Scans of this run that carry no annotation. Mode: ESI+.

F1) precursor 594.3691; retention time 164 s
"m/e","height"
"131.072","0.38"
"133.085","0.31"
"134.096","0.19"
"177.112","0.37"
"361.011","0.18"
"516.465","0.20"
"533.333","0.21"
"577.344","0.69"
"578.342","0.26"
"594.366","1.00"

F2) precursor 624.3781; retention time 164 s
"m/e","height"
"133.088","0.24"
"195.117","0.24"
"448.530","0.21"
"528.982","0.20"
"555.300","0.58"
"556.299","0.26"
"607.346","1.00"
"608.357","0.26"
"609.364","0.21"
"624.380","0.29"

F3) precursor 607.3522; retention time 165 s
"m/e","height"
"95.053","0.36"
"99.045","0.26"
"101.057","0.32"
"121.087","0.33"
"145.083","0.31"
"177.111","0.34"
"239.163","0.25"
"277.157","0.27"
"572.254","0.27"
"607.356","1.00"

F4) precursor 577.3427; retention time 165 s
"m/e","height"
"89.058","0.54"
"99.043","0.24"
"131.067","0.41"
"133.086","0.82"
"145.100","0.30"
"196.126","0.25"
"243.942","0.26"
"259.881","0.33"
"548.509","0.30"
"577.341","1.00"

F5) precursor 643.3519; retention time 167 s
"m/e","height"
"318.994","0.07"
"336.877","0.07"
"361.174","0.07"
"370.252","0.08"
"494.242","0.09"
"519.782","0.07"
"564.366","0.14"
"586.249","0.07"
"599.317","0.08"
"643.353","1.00"

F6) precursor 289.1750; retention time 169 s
"m/e","height"
"84.051","0.34"
"89.060","1.00"
"90.069","0.31"
"101.059","0.52"
"133.087","0.40"
"161.057","0.34"
"161.096","0.31"
"179.066","0.44"
"192.127","0.34"
"239.152","0.33"

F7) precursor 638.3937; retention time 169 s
"m/e","height"
"133.085","0.80"
"133.105","0.25"
"163.075","0.24"
"179.123","0.21"
"215.130","0.43"
"325.248","0.21"
"621.362","0.73"
"623.403","0.21"
"632.232","0.25"
"638.395","1.00"

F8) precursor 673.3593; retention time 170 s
"m/e","height"
"188.957","0.08"
"311.834","0.07"
"321.021","0.08"
"361.110","0.09"
"405.211","0.08"
"431.013","0.08"
"525.280","0.07"
"571.569","0.08"
"610.042","0.07"
"673.360","1.00"

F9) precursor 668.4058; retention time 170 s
"m/e","height"
"131.071","0.27"
"133.086","0.71"
"135.007","0.26"
"252.992","0.34"
"266.132","0.28"
"599.326","0.70"
"600.324","0.29"
"651.384","0.75"
"652.390","0.31"
"668.402","1.00"

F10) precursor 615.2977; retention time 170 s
"m/e","height"
"299.933","0.26"
"412.798","0.27"
"416.474","0.23"
"435.187","0.24"
"516.804","0.23"
"522.028","0.25"
"563.202","0.23"
"613.332","0.60"
"613.425","0.22"
"615.301","1.00"

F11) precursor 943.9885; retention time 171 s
"m/e","height"
"154.096","0.13"
"371.907","0.17"
"418.989","0.12"
"498.973","0.15"
"682.895","0.16"
"815.592","0.18"
"877.931","0.15"
"922.036","0.13"
"940.979","0.23"
"943.990","1.00"

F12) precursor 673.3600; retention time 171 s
"m/e","height"
"125.030","0.14"
"283.166","0.12"
"305.762","0.17"
"542.200","0.12"
"591.347","0.22"
"595.527","0.12"
"600.052","0.14"
"638.200","0.16"
"670.293","0.13"
"673.367","1.00"

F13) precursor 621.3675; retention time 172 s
"m/e","height"
"89.057","0.34"
"133.089","0.40"
"177.116","0.49"
"295.098","0.27"
"295.204","0.33"
"336.965","0.33"
"443.140","0.37"
"477.000","0.33"
"540.530","0.26"
"621.362","1.00"

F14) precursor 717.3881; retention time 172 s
"m/e","height"
"133.085","0.05"
"146.088","0.05"
"222.001","0.05"
"283.113","0.05"
"492.162","0.04"
"573.124","0.04"
"648.329","0.06"
"648.800","0.05"
"715.275","0.26"
"717.388","1.00"

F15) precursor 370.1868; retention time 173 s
"m/e","height"
"133.085","0.22"
"134.112","0.24"
"170.108","0.27"
"171.107","0.24"
"229.004","0.24"
"233.084","0.26"
"299.117","0.23"
"313.743","0.25"
"338.144","0.27"
"370.188","1.00"

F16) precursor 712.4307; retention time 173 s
"m/e","height"
"99.082","0.23"
"133.087","0.39"
"189.116","0.22"
"613.340","1.00"
"614.338","0.37"
"643.345","0.65"
"695.405","0.28"
"696.408","0.21"
"709.255","0.37"
"712.435","0.57"

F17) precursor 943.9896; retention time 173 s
"m/e","height"
"233.069","0.33"
"336.964","0.40"
"532.765","0.29"
"612.608","0.34"
"740.018","0.35"
"747.440","0.29"
"874.494","0.30"
"943.980","0.74"
"943.991","0.30"
"944.000","1.00"

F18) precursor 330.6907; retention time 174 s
"m/e","height"
"89.061","0.42"
"129.052","0.26"
"233.068","0.39"
"277.134","0.45"
"308.151","0.44"
"310.139","0.25"
"312.687","0.25"
"322.179","1.00"
"322.683","0.33"
"329.107","0.33"

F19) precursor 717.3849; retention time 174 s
"m/e","height"
"258.981","0.07"
"278.963","0.06"
"285.943","0.07"
"412.939","0.07"
"457.326","0.06"
"465.426","0.07"
"623.848","0.06"
"667.594","0.07"
"698.416","0.06"
"717.388","1.00"

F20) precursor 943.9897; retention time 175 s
"m/e","height"
"107.978","0.19"
"422.067","0.18"
"483.460","0.16"
"493.880","0.16"
"586.812","0.23"
"593.026","0.16"
"828.068","0.17"
"848.361","0.16"
"940.975","0.20"
"943.990","1.00"

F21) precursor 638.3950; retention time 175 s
"m/e","height"
"89.065","0.11"
"101.061","0.18"
"133.086","0.53"
"145.085","0.23"
"171.106","0.10"
"177.113","0.29"
"327.207","0.10"
"621.370","0.72"
"622.373","0.13"
"638.393","1.00"

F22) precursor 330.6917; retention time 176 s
"m/e","height"
"133.083","1.00"
"149.059","0.89"
"151.146","0.57"
"154.054","0.60"
"167.067","0.62"
"172.091","0.56"
"210.180","0.67"
"220.095","0.60"
"295.194","0.69"
"308.145","0.63"

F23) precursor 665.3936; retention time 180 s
"m/e","height"
"133.088","0.59"
"233.181","0.35"
"442.032","0.33"
"489.300","0.36"
"541.894","0.33"
"559.331","0.37"
"577.357","0.39"
"618.251","0.33"
"621.380","0.34"
"665.390","1.00"

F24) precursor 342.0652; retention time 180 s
"m/e","height"
"89.060","0.78"
"105.033","1.00"
"133.084","0.60"
"177.111","0.94"
"179.004","0.81"
"197.011","0.67"
"235.999","0.52"
"301.036","0.63"
"313.109","0.62"
"319.050","0.98"

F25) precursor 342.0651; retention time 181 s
"m/e","height"
"89.057","0.28"
"105.034","0.39"
"133.085","0.62"
"160.992","0.56"
"220.026","0.37"
"256.048","0.42"
"295.085","0.27"
"296.031","0.26"
"319.050","1.00"
"337.060","0.36"

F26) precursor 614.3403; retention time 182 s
"m/e","height"
"295.003","0.22"
"324.159","0.24"
"432.933","0.22"
"516.801","0.26"
"548.048","0.26"
"567.249","0.32"
"573.225","0.22"
"590.975","0.25"
"612.839","0.25"
"614.344","1.00"

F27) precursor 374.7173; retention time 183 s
"m/e","height"
"106.076","0.76"
"123.134","1.00"
"127.074","0.79"
"161.131","0.79"
"226.134","0.88"
"239.152","0.81"
"258.156","0.86"
"321.958","0.82"
"353.183","0.76"
"361.170","0.78"

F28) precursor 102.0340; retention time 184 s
"m/e","height"
"79.020","0.30"
"88.023","1.00"
"97.032","0.30"
"98.126","0.10"

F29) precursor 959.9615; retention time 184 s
"m/e","height"
"360.909","0.20"
"409.107","0.23"
"427.389","0.22"
"429.281","0.23"
"609.723","0.21"
"678.010","0.26"
"722.526","0.24"
"767.024","0.33"
"794.940","0.28"
"959.963","1.00"

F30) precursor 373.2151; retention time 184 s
"m/e","height"
"133.082","0.44"
"144.075","0.41"
"167.067","0.45"
"177.114","1.00"
"178.116","0.40"
"214.134","0.45"
"218.103","0.67"
"272.220","0.66"
"272.290","0.55"
"307.175","0.43"

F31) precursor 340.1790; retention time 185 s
"m/e","height"
"129.029","0.16"
"133.085","0.38"
"199.120","0.18"
"212.134","0.20"
"221.016","0.14"
"264.132","0.14"
"320.053","0.19"
"329.680","0.15"
"336.844","0.15"
"340.176","1.00"

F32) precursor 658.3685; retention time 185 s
"m/e","height"
"133.089","0.13"
"212.978","0.10"
"246.982","0.10"
"267.116","0.11"
"315.955","0.10"
"456.200","0.10"
"471.545","0.10"
"473.027","0.14"
"655.350","0.11"
"658.371","1.00"

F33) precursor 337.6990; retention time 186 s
"m/e","height"
"133.087","0.66"
"144.089","0.62"
"166.092","0.98"
"189.119","0.60"
"199.122","0.78"
"221.134","1.00"
"233.211","0.60"
"263.150","0.63"
"317.044","0.71"
"319.068","0.61"

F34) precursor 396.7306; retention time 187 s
"m/e","height"
"133.087","0.47"
"134.091","0.46"
"144.075","0.42"
"215.022","0.42"
"236.062","0.48"
"236.141","0.54"
"259.112","0.44"
"349.178","0.41"
"377.220","0.43"
"388.226","1.00"

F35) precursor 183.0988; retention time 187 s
"m/e","height"
"97.969","0.84"
"107.953","0.50"
"116.940","0.47"
"123.055","0.48"
"131.970","0.48"
"140.019","0.52"
"140.035","0.58"
"141.961","0.57"
"159.966","0.73"
"183.097","1.00"

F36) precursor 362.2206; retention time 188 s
"m/e","height"
"89.059","1.00"
"102.070","0.51"
"111.074","0.57"
"133.090","0.71"
"177.111","0.54"
"222.140","0.65"
"233.132","0.53"
"239.147","0.50"
"320.063","0.57"
"321.284","0.58"

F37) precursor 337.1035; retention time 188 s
"m/e","height"
"189.094","0.16"
"195.120","0.17"
"267.164","0.20"
"270.090","0.26"
"275.040","0.21"
"283.113","0.22"
"284.714","0.16"
"335.212","0.16"
"335.313","0.20"
"337.106","1.00"

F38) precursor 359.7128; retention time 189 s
"m/e","height"
"89.060","1.00"
"133.087","0.64"
"158.025","0.36"
"166.092","0.36"
"177.113","0.38"
"188.098","0.35"
"232.135","0.59"
"341.211","0.34"
"351.204","0.77"
"352.201","0.63"

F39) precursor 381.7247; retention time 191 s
"m/e","height"
"133.086","0.97"
"144.075","0.54"
"161.063","0.64"
"177.110","0.90"
"199.130","0.60"
"227.113","0.56"
"262.116","0.60"
"280.225","0.79"
"287.144","0.56"
"373.224","1.00"

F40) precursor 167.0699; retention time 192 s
"m/e","height"
"93.033","0.17"
"97.987","0.21"
"111.042","0.54"
"125.988","0.16"
"128.020","0.19"
"139.076","0.19"
"149.025","0.16"
"151.102","0.20"
"155.989","0.20"
"167.070","1.00"

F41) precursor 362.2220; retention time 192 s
"m/e","height"
"89.060","0.78"
"133.087","1.00"
"142.096","0.29"
"146.101","0.25"
"155.102","0.77"
"161.043","0.24"
"177.115","0.67"
"199.128","0.52"
"221.138","0.45"
"360.324","0.24"

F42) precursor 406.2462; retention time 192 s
"m/e","height"
"89.059","0.60"
"133.084","1.00"
"155.099","0.54"
"177.113","0.68"
"178.124","0.26"
"199.123","0.90"
"200.131","0.28"
"298.898","0.30"
"370.937","0.27"
"395.223","0.27"

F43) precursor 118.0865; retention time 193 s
"m/e","height"
"114.960","0.17"
"118.086","1.00"

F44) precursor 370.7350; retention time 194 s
"m/e","height"
"89.060","0.97"
"125.079","0.39"
"133.088","1.00"
"144.077","0.31"
"177.114","0.32"
"283.173","0.32"
"311.174","0.32"
"327.702","0.33"
"362.713","0.34"
"368.685","0.39"

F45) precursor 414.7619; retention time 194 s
"m/e","height"
"88.928","0.33"
"89.062","0.33"
"133.087","0.88"
"144.075","0.31"
"177.112","1.00"
"210.129","0.37"
"221.139","0.49"
"243.160","0.38"
"381.696","0.35"
"392.180","0.35"

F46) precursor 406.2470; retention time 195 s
"m/e","height"
"89.061","0.52"
"133.085","0.91"
"154.061","0.36"
"155.098","0.78"
"177.115","1.00"
"193.055","0.32"
"199.124","0.48"
"210.115","0.57"
"221.139","0.62"
"254.135","0.33"

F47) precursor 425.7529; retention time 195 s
"m/e","height"
"89.059","1.00"
"133.084","0.86"
"135.099","0.23"
"144.077","0.39"
"155.102","0.26"
"177.112","0.37"
"199.124","0.36"
"210.118","0.24"
"417.240","0.55"
"417.753","0.33"

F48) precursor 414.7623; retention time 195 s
"m/e","height"
"89.059","0.63"
"124.080","0.29"
"133.086","1.00"
"144.073","0.31"
"166.094","0.29"
"199.136","0.28"
"221.133","0.31"
"238.036","0.35"
"245.105","0.28"
"318.195","0.28"

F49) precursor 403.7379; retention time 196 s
"m/e","height"
"89.060","0.75"
"124.080","0.22"
"133.086","0.85"
"166.091","0.35"
"210.116","0.42"
"221.136","0.44"
"232.128","0.29"
"384.746","0.27"
"395.227","1.00"
"395.724","0.46"

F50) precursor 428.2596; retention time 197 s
"m/e","height"
"89.062","0.67"
"102.068","0.53"
"133.087","1.00"
"155.098","0.48"
"177.113","0.43"
"188.100","0.37"
"199.125","0.39"
"211.133","0.29"
"243.156","0.35"
"403.720","0.29"

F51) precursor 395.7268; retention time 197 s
"m/e","height"
"89.059","0.67"
"124.087","0.42"
"133.089","0.60"
"144.080","0.66"
"166.090","1.00"
"175.091","0.41"
"177.109","0.49"
"188.101","0.65"
"210.122","0.67"
"232.130","0.70"

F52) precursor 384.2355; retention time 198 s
"m/e","height"
"89.059","1.00"
"90.066","0.36"
"102.066","0.41"
"133.967","0.35"
"155.099","0.36"
"177.112","0.39"
"221.136","0.46"
"280.225","0.69"
"353.212","0.48"
"367.277","0.40"

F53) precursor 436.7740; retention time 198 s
"m/e","height"
"87.046","0.27"
"89.060","0.37"
"124.083","0.26"
"133.083","1.00"
"166.087","0.25"
"175.098","0.38"
"177.110","0.61"
"232.128","0.53"
"414.698","0.39"
"428.264","0.39"

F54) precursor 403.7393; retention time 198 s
"m/e","height"
"89.059","1.00"
"102.072","0.46"
"117.106","0.38"
"124.080","0.41"
"133.086","0.60"
"155.097","0.38"
"164.105","0.37"
"177.115","0.68"
"214.917","0.39"
"221.135","0.76"

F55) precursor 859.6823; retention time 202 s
"m/e","height"
"184.170","1.00"
"185.172","0.08"
"287.233","0.49"
"288.232","0.14"
"309.209","0.05"
"573.456","0.67"
"574.460","0.29"
"575.466","0.08"
"855.515","0.07"
"856.516","0.05"

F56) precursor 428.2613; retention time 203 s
"m/e","height"
"89.059","0.64"
"111.076","0.17"
"124.079","0.18"
"133.086","1.00"
"155.099","0.52"
"177.112","0.51"
"199.125","0.36"
"221.137","0.52"
"243.151","0.33"
"428.257","0.16"

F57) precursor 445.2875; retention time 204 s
"m/e","height"
"89.059","0.60"
"124.080","0.38"
"133.087","1.00"
"177.110","0.60"
"210.120","0.62"
"221.139","0.72"
"429.252","0.63"
"436.777","0.60"
"439.255","0.51"
"439.752","0.50"

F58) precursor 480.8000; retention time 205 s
"m/e","height"
"89.058","0.58"
"124.081","0.35"
"133.086","0.87"
"134.089","0.47"
"177.110","0.55"
"221.139","1.00"
"243.150","0.33"
"254.144","0.41"
"265.158","0.35"
"283.175","0.38"

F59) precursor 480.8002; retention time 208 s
"m/e","height"
"89.060","0.70"
"133.086","1.00"
"177.113","0.62"
"188.101","0.25"
"199.126","0.25"
"210.117","0.32"
"221.137","0.52"
"232.127","0.25"
"243.149","0.26"
"265.167","0.19"

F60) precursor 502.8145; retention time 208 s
"m/e","height"
"89.060","0.43"
"117.091","0.34"
"133.087","0.82"
"166.090","0.30"
"177.112","1.00"
"188.102","0.27"
"199.127","0.35"
"221.141","0.41"
"243.151","0.38"
"254.141","0.31"

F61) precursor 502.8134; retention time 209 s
"m/e","height"
"89.059","1.00"
"117.095","0.25"
"133.085","0.73"
"146.093","0.22"
"166.093","0.29"
"177.112","0.53"
"221.141","0.52"
"230.152","0.23"
"494.304","0.28"
"495.321","0.22"

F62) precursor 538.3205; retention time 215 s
"m/e","height"
"89.060","0.45"
"102.067","0.27"
"133.085","0.58"
"134.086","0.17"
"177.111","0.60"
"199.125","0.33"
"221.138","1.00"
"243.152","0.23"
"527.298","0.19"
"535.817","0.16"

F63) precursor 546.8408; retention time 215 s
"m/e","height"
"89.059","1.00"
"133.085","0.84"
"166.089","0.31"
"177.113","0.63"
"199.127","0.27"
"221.138","0.24"
"232.132","0.50"
"243.120","0.25"
"243.153","0.33"
"546.833","0.29"

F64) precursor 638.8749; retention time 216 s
"m/e","height"
"101.061","0.38"
"133.084","1.00"
"166.094","0.22"
"177.115","0.32"
"214.131","0.21"
"236.150","0.22"
"283.176","0.30"
"591.347","0.30"
"604.837","0.27"
"619.377","0.23"

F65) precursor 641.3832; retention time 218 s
"m/e","height"
"89.059","1.00"
"133.086","0.59"
"139.039","0.54"
"145.089","0.53"
"155.102","0.54"
"251.123","0.50"
"309.194","0.50"
"503.315","0.73"
"547.438","0.58"
"604.332","0.62"

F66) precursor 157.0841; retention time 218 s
"m/e","height"
"106.993","0.21"
"113.961","0.08"
"123.081","0.15"
"126.003","0.17"
"137.117","0.05"
"139.114","0.12"
"141.100","0.25"
"143.055","0.23"
"157.082","1.00"

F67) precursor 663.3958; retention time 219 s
"m/e","height"
"89.060","0.43"
"133.087","0.78"
"134.090","0.49"
"155.097","0.45"
"177.117","0.74"
"182.064","0.37"
"318.848","0.35"
"371.263","0.40"
"503.281","0.38"
"663.393","1.00"

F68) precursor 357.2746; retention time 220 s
"m/e","height"
"93.071","0.26"
"95.080","0.22"
"157.084","0.22"
"252.196","0.58"
"253.203","0.20"
"254.052","0.24"
"254.214","1.00"
"255.210","0.63"
"281.113","0.18"
"355.315","0.30"

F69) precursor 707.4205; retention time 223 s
"m/e","height"
"89.063","0.44"
"133.089","0.42"
"133.105","0.53"
"177.115","1.00"
"196.107","0.45"
"233.148","0.42"
"289.172","0.50"
"366.011","0.44"
"368.991","0.54"
"496.122","0.42"

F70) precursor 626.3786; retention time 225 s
"m/e","height"
"117.091","0.44"
"124.080","0.40"
"133.092","1.00"
"177.116","0.48"
"382.334","0.46"
"537.323","0.42"
"569.034","0.45"
"591.657","0.53"
"592.005","0.42"
"609.964","0.42"

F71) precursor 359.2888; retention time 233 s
"m/e","height"
"86.071","0.16"
"97.939","0.19"
"210.190","0.22"
"238.214","0.36"
"239.225","0.32"
"253.311","0.18"
"256.230","1.00"
"257.231","0.21"
"263.231","0.17"
"323.226","0.18"

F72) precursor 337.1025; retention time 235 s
"m/e","height"
"145.110","0.50"
"153.125","0.36"
"157.089","0.52"
"179.000","0.64"
"192.138","0.36"
"233.868","0.46"
"257.183","0.44"
"279.153","0.42"
"293.046","0.35"
"337.105","1.00"

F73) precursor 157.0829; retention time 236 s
"m/e","height"
"98.975","0.20"
"106.991","0.27"
"121.030","0.22"
"134.052","0.26"
"138.007","0.28"
"146.868","0.19"
"146.969","0.10"
"151.905","0.20"
"157.082","1.00"

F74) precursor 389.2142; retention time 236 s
"m/e","height"
"137.093","0.16"
"145.110","0.20"
"222.022","0.18"
"246.021","0.20"
"286.929","0.16"
"313.233","0.20"
"323.047","0.17"
"359.679","0.22"
"387.192","0.17"
"389.216","1.00"

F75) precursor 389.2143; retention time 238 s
"m/e","height"
"149.030","0.09"
"187.022","0.09"
"197.214","0.07"
"268.163","0.08"
"284.252","0.08"
"285.266","0.10"
"297.075","0.08"
"341.229","0.07"
"387.321","0.12"
"389.215","1.00"

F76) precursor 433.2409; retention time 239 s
"m/e","height"
"89.057","0.09"
"155.092","0.09"
"189.108","0.10"
"270.891","0.10"
"309.193","0.10"
"310.274","0.09"
"336.932","0.09"
"355.233","0.09"
"431.267","0.09"
"433.239","1.00"

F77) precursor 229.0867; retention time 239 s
"m/e","height"
"80.886","0.25"
"105.036","0.48"
"106.876","0.21"
"108.042","0.20"
"133.041","0.25"
"151.037","0.27"
"152.042","0.26"
"171.024","0.17"
"189.007","0.21"
"229.088","1.00"

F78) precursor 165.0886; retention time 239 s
"m/e","height"
"84.958","0.32"
"109.076","0.10"
"125.989","0.29"
"130.009","0.13"
"147.044","0.36"
"165.091","1.00"

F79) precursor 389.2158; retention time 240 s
"m/e","height"
"124.078","0.16"
"207.123","0.12"
"233.087","0.14"
"260.019","0.17"
"273.101","0.12"
"284.260","0.40"
"387.204","0.15"
"387.244","0.12"
"387.315","0.19"
"389.214","1.00"

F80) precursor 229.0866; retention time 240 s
"m/e","height"
"87.000","0.38"
"105.036","0.43"
"131.991","0.31"
"134.047","0.37"
"151.038","0.63"
"152.040","0.32"
"167.147","0.34"
"169.913","0.26"
"184.173","0.38"
"229.088","1.00"

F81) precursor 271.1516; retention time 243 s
"m/e","height"
"141.091","0.14"
"165.163","0.09"
"182.158","0.10"
"209.194","0.09"
"210.089","0.12"
"211.030","0.10"
"227.245","0.14"
"230.041","0.17"
"249.093","0.14"
"271.152","1.00"

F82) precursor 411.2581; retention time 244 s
"m/e","height"
"133.088","0.17"
"143.106","1.00"
"144.116","0.20"
"156.116","0.21"
"177.109","0.16"
"207.123","0.16"
"266.142","0.16"
"321.025","0.20"
"393.209","0.18"
"411.256","0.30"

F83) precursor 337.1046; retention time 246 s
"m/e","height"
"126.052","0.52"
"209.168","0.30"
"212.202","1.00"
"213.205","0.32"
"234.186","0.46"
"279.242","0.93"
"280.024","0.27"
"280.263","0.43"
"303.220","0.28"
"337.103","0.81"

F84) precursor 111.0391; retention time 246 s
"m/e","height"
"87.000","0.75"
"97.029","1.00"
"99.013","0.79"
"105.061","0.55"
"107.022","0.65"

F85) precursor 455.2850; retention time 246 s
"m/e","height"
"133.082","0.27"
"143.109","1.00"
"205.182","0.18"
"212.204","0.39"
"222.143","0.20"
"234.176","0.25"
"251.161","0.22"
"322.112","0.17"
"337.245","0.30"
"453.745","0.37"

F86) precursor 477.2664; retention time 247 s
"m/e","height"
"212.207","0.06"
"334.735","0.12"
"353.217","0.05"
"361.182","0.09"
"372.233","0.05"
"474.403","0.05"
"474.793","0.04"
"475.291","0.04"
"475.724","0.04"
"477.266","1.00"

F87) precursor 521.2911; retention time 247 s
"m/e","height"
"290.130","0.07"
"330.276","0.07"
"337.246","0.12"
"371.221","0.08"
"405.208","0.07"
"451.503","0.07"
"475.243","0.08"
"498.841","0.10"
"499.356","0.09"
"521.294","1.00"

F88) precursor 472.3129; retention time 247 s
"m/e","height"
"89.061","0.37"
"133.089","0.29"
"134.096","0.29"
"143.107","1.00"
"144.108","0.59"
"279.249","0.30"
"337.253","0.66"
"372.217","0.28"
"455.283","0.99"
"456.293","0.31"

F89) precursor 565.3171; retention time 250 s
"m/e","height"
"89.057","0.09"
"131.071","0.04"
"177.111","0.08"
"232.128","0.05"
"243.149","0.05"
"271.179","0.04"
"449.245","0.05"
"525.267","0.04"
"560.347","0.05"
"565.318","1.00"

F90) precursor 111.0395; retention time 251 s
"m/e","height"
"87.004","1.00"
"99.011","0.48"
"107.024","0.63"
"111.040","0.58"

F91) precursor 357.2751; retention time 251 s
"m/e","height"
"175.043","0.24"
"218.937","0.21"
"232.217","0.29"
"254.212","1.00"
"254.246","0.23"
"255.214","0.35"
"300.753","0.21"
"310.116","0.26"
"325.934","0.24"
"357.274","0.45"

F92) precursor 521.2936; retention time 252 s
"m/e","height"
"147.104","0.05"
"210.118","0.05"
"261.946","0.06"
"340.954","0.06"
"405.197","0.05"
"421.010","0.06"
"439.332","0.05"
"463.079","0.06"
"481.256","0.05"
"521.294","1.00"

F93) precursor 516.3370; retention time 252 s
"m/e","height"
"107.071","0.27"
"131.092","0.28"
"133.090","0.35"
"143.107","1.00"
"159.081","0.30"
"307.200","0.28"
"323.223","0.31"
"406.001","0.25"
"487.267","0.31"
"499.309","0.58"

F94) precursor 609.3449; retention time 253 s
"m/e","height"
"89.059","0.09"
"102.073","0.06"
"133.085","0.11"
"166.097","0.06"
"175.107","0.06"
"199.119","0.06"
"221.140","0.07"
"233.069","0.07"
"493.259","0.08"
"609.344","1.00"

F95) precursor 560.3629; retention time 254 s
"m/e","height"
"143.107","1.00"
"151.097","0.24"
"187.135","0.26"
"228.157","0.30"
"357.109","0.28"
"539.588","0.25"
"540.513","0.24"
"543.340","0.67"
"544.457","0.26"
"560.367","0.54"

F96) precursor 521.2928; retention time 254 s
"m/e","height"
"171.081","0.44"
"177.112","0.42"
"200.933","0.38"
"331.213","0.42"
"374.049","0.37"
"417.241","0.39"
"454.241","0.39"
"498.492","0.49"
"499.049","0.39"
"521.293","1.00"

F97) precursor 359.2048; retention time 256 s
"m/e","height"
"105.032","0.65"
"163.075","0.50"
"238.217","0.52"
"254.211","0.55"
"256.227","1.00"
"257.228","0.86"
"299.075","0.50"
"335.984","0.53"
"337.922","0.51"
"357.695","0.69"

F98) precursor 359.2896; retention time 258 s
"m/e","height"
"139.009","0.12"
"157.079","0.12"
"163.073","0.22"
"238.217","0.34"
"256.228","1.00"
"256.288","0.18"
"257.231","0.25"
"273.101","0.15"
"357.284","0.21"
"359.291","0.36"

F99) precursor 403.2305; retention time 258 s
"m/e","height"
"99.068","0.11"
"156.994","0.13"
"235.116","0.09"
"280.223","0.16"
"301.167","0.11"
"313.345","0.10"
"342.133","0.11"
"343.142","0.11"
"384.900","0.17"
"403.235","1.00"

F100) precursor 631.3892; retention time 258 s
"m/e","height"
"133.086","0.49"
"143.106","1.00"
"189.108","0.32"
"195.117","0.32"
"256.167","0.40"
"359.261","0.44"
"368.201","0.38"
"503.313","0.35"
"504.946","0.31"
"631.397","0.49"

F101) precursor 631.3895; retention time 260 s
"m/e","height"
"133.086","1.00"
"143.113","0.53"
"177.112","0.77"
"312.684","0.57"
"374.857","0.63"
"452.488","0.59"
"453.987","0.50"
"530.717","0.50"
"535.274","0.51"
"631.385","0.60"

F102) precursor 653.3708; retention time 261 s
"m/e","height"
"133.085","0.44"
"235.131","0.21"
"269.111","0.36"
"289.843","0.20"
"324.224","0.20"
"471.179","0.22"
"512.619","0.22"
"537.162","0.21"
"624.152","0.20"
"653.373","1.00"

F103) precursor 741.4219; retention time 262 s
"m/e","height"
"143.105","0.15"
"256.170","0.14"
"278.035","0.14"
"287.003","0.13"
"458.998","0.14"
"560.992","0.14"
"619.101","0.13"
"625.331","0.13"
"710.887","0.13"
"741.425","1.00"

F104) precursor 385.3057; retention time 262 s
"m/e","height"
"183.144","0.32"
"207.032","0.28"
"266.251","0.26"
"280.226","0.30"
"281.221","0.26"
"282.241","1.00"
"283.240","0.56"
"284.262","0.63"
"343.043","0.28"
"385.305","0.45"

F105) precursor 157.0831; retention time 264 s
"m/e","height"
"97.097","0.26"
"97.993","0.30"
"101.948","0.23"
"106.993","0.28"
"133.967","0.27"
"134.027","0.49"
"139.111","1.00"
"157.082","0.63"

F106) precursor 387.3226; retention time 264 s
"m/e","height"
"238.214","0.64"
"246.935","0.58"
"266.245","0.93"
"267.247","0.81"
"282.240","0.69"
"283.237","0.46"
"284.258","1.00"
"285.257","0.80"
"286.239","0.40"
"344.912","0.53"

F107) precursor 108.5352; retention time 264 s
"m/e","height"
"77.002","0.38"
"89.504","0.41"
"95.030","0.18"
"96.007","0.45"
"98.511","1.00"

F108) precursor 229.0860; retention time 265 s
"m/e","height"
"151.039","0.62"
"153.027","0.52"
"153.995","0.42"
"163.144","0.52"
"172.034","0.47"
"186.953","0.67"
"188.119","0.53"
"211.015","0.38"
"216.038","0.44"
"229.088","1.00"

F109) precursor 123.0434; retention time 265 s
"m/e","height"
"97.027","1.00"
"100.032","0.64"
"123.042","0.91"

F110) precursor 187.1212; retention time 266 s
"m/e","height"
"82.965","0.07"
"109.099","0.09"
"123.950","0.36"
"140.997","0.23"
"164.026","0.19"
"173.116","0.28"
"187.120","1.00"

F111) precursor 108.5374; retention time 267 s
"m/e","height"
"86.005","1.00"
"87.004","0.52"
"96.010","0.65"
"107.034","0.53"

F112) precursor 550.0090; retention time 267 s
"m/e","height"
"146.096","0.57"
"155.102","0.77"
"189.778","0.75"
"337.260","0.57"
"371.964","0.58"
"486.692","0.68"
"499.720","0.57"
"526.994","1.00"
"527.991","0.82"
"531.528","0.59"

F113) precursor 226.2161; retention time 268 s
"m/e","height"
"97.101","0.15"
"98.071","0.17"
"135.078","0.21"
"149.059","0.15"
"176.021","0.22"
"182.158","0.14"
"193.126","0.25"
"204.019","0.18"
"210.161","0.17"
"226.217","1.00"

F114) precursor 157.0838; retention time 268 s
"m/e","height"
"98.989","0.18"
"106.989","0.33"
"116.977","0.21"
"155.052","0.54"
"157.083","1.00"

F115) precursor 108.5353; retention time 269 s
"m/e","height"
"76.285","0.03"
"87.003","0.78"
"95.032","0.45"
"97.516","0.66"
"97.570","0.06"
"98.513","1.00"

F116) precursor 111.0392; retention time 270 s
"m/e","height"
"79.018","0.79"
"87.003","0.74"
"88.023","0.83"
"91.025","0.77"
"96.007","1.00"
"97.024","0.74"
"99.851","0.17"

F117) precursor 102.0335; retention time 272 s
"m/e","height"
"79.016","0.44"
"84.957","0.28"
"88.021","0.67"
"88.917","0.27"
"91.027","0.35"
"97.030","1.00"
"100.034","0.86"

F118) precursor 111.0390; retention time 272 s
"m/e","height"
"87.002","0.47"
"88.023","0.47"
"90.009","0.43"
"97.031","0.33"
"99.013","1.00"
"100.052","0.17"

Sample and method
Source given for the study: Homo sapiens
MS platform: maXis
Study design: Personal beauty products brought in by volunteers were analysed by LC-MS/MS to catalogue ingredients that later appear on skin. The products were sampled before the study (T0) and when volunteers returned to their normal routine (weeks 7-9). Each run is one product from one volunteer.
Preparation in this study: Products extracted in 50:50 ethanol/water, dried, resuspended with internal standards (fluconazole, amitriptyline); UPLC C18 column, maXis Q-TOF, positive ESI, data-dependent MS/MS, m/z 80-2000.
This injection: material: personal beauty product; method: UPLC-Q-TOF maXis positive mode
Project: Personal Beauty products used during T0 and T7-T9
